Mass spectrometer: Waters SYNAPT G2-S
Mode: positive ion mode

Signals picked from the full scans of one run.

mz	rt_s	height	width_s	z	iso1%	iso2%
573.340	535	2.7e4	17	-	-	-
639.379	535	1.9e4	20	2	57	-
625.355	535	1.2e4	24	-	-	-
581.829	535	7.7e3	25	-	-	-
647.366	535	7.3e3	17	-	-	-
529.314	538	1.2e4	20	-	-	-
493.276	538	1.0e4	29	-	-	-
683.432	543	3.5e4	20	-	-	-
771.483	543	2.5e4	20	-	-	-
639.405	543	9.9e3	13	1	38	-
815.509	543	8.5e3	12	-	-	-
228.232	543	3.8e3	20	-	-	-
507.327	547	1.8e4	17	-	-	-
375.249	547	8.9e3	12	-	-	-
331.224	547	4.9e3	12	-	-	-
313.213	547	4.2e3	12	-	-	-
567.327	547	3.6e3	20	-	-	-
363.249	551	2.7e3	20	-	-	-
487.358	560	3.1e3	20	1	34	-
473.343	563	4.2e4	17	-	-	-
429.317	563	3.7e4	17	1	23	-
297.239	563	2.3e4	17	1	16	-
385.291	563	2.0e4	17	-	-	-
341.265	563	1.6e4	17	1	19	-
374.302	563	5.5e3	17	-	-	-
443.333	563	4.5e3	28	1	29	-
399.307	563	3.7e3	33	-	-	-
373.232	572	2.5e3	13	-	-	-
311.255	575	4.7e4	17	1	18	-
355.281	575	1.6e4	21	1	20	4
144.102	575	3.5e3	133	1	14	-
327.229	575	3.2e3	17	-	-	-
337.234	580	1.9e4	13	-	-	-
311.126	580	5.2e3	25	1	17	-
531.384	580	4.3e3	17	-	-	-
184.889	580	3.0e3	85	-	-	-
282.279	583	9.3e3	17	-	-	-
557.092	588	2.9e3	15	-	-	-
325.271	592	1.8e4	15	1	18	-
550.626	600	2.4e4	20	-	-	-
457.348	600	1.4e4	16	-	-	-
413.322	600	1.2e4	16	-	-	-
369.297	600	7.3e3	20	-	-	-
170.096	603	6.4e3	242	-	-	-
279.093	608	2.8e3	60	-	-	-
301.075	608	2.6e3	77	1	18	-
524.357	636	3.2e3	13	-	-	-
413.265	645	2.9e4	15	1	23	-
429.239	645	2.0e4	15	1	22	-
273.167	645	2.8e3	237	-	-	-
393.296	648	6.7e3	16	1	24	-
173.079	651	7.3e3	245	-	-	-
553.379	651	2.4e3	15	2	54	-
229.141	673	4.5e3	250	-	-	-
441.296	676	3.7e3	25	1	33	12
457.270	676	3.4e3	28	1	29	13
215.125	679	3.6e3	237	-	-	-
317.120	704	2.4e3	240	-	-	-
125.082	712	2.4e3	240	-	-	-
217.104	752	6.2e3	242	-	-	-
610.182	763	1.1e4	15	1	62	46
631.110	763	3.7e3	15	1	56	-
124.087	780	1.1e4	237	-	-	-
553.366	792	7.8e3	15	-	-	-
102.128	792	3.5e3	15	-	-	-
467.203	792	3.1e3	20	-	-	-
158.964	796	6.9e3	33	-	-	-
258.899	796	6.5e3	15	-	-	-
103.956	796	6.4e3	24	-	-	-
230.140	796	5.1e3	17	-	-	-
462.860	796	4.5e3	12	-	-	-
122.925	796	3.9e3	15	-	-	-
128.143	796	3.4e3	17	-	-	-
144.982	796	3.4e3	60	-	-	-
650.846	796	3.1e3	12	-	-	-
194.118	796	3.1e3	20	-	-	-
105.954	796	2.6e3	20	-	-	-
530.847	796	2.4e3	12	-	-	-
118.086	800	5.5e3	17	-	-	-
140.069	800	4.2e3	21	-	-	-
247.167	800	2.4e3	20	-	-	-
139.988	805	1.1e5	13	-	-	-
100.957	805	6.4e4	13	-	-	-
131.930	808	4.0e3	12	-	-	-
184.885	813	4.2e3	15	-	-	-
113.964	820	1.9e4	36	-	-	-
141.959	825	5.6e3	43	-	-	-
191.940	825	3.0e3	35	-	-	-
142.966	825	2.7e3	43	1	9	-
137.988	828	1.8e4	35	1	8	-
190.933	828	7.7e3	47	-	-	-
126.972	828	4.3e3	47	-	-	-
130.966	828	3.1e3	47	-	-	-
208.944	828	2.8e3	47	-	-	-
114.971	828	2.6e3	39	-	-	-
112.956	833	3.3e3	47	-	-	-
117.935	833	3.1e3	52	-	-	-
167.917	833	2.5e3	51	-	-	-
